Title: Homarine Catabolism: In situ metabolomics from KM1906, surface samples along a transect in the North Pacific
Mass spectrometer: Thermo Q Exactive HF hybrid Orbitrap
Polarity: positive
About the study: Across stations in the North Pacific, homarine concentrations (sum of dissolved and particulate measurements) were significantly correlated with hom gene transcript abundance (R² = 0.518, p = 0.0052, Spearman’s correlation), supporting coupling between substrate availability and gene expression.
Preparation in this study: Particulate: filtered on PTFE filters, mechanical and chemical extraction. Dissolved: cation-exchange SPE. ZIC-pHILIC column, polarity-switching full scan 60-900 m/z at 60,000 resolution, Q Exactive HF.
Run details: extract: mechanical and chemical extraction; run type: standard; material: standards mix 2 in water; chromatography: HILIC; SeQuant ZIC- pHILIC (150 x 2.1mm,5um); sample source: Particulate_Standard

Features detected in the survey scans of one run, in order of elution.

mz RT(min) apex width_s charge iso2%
188.071 1.72 7.6e4 15 - -
260.186 1.72 7.4e4 12 - -
241.134 1.72 7.0e4 11 - -
229.107 1.72 6.3e4 12 - -
370.096 1.72 6.0e4 6 - -
125.096 1.72 4.6e4 33 - -
391.961 1.72 4.1e4 14 - -
450.182 1.72 3.7e4 20 - -
116.127 1.72 3.4e4 36 - -
243.207 1.72 2.6e4 13 - -
336.199 1.73 1.0e5 10 - -
197.165 1.73 9.5e4 9 - -
252.105 1.73 7.2e4 7 - -
245.113 1.73 5.8e4 6 - -
276.181 1.73 5.8e4 18 - -
88.048 1.73 5.7e4 15 - -
199.097 1.73 4.3e4 11 - -
362.181 1.75 1.4e5 11 - -
95.086 1.75 1.4e5 23 - -
151.179 1.75 1.3e5 8 - -
257.107 1.75 1.1e5 14 - -
479.245 1.75 9.6e4 20 - -
197.117 1.75 6.5e4 17 - -
262.071 1.75 6.0e4 8 - -
99.045 1.75 4.8e4 8 - -
123.081 1.75 4.6e4 19 - -
144.081 1.75 4.1e4 23 - -
98.061 1.75 3.9e4 18 - -
493.328 1.75 3.6e4 16 - -
191.092 1.76 1.5e5 6 - -
259.117 1.76 1.0e5 7 - -
128.071 1.76 9.2e4 13 - -
305.129 1.76 7.7e4 18 - -
155.070 1.76 6.5e4 7 - -
435.190 1.76 5.8e4 16 - -
69.034 1.76 5.7e4 9 - -
97.065 1.76 4.9e4 26 - -
234.185 1.76 4.4e4 48 - -
241.105 1.76 3.9e4 6 - -
245.194 1.76 3.7e4 24 - -
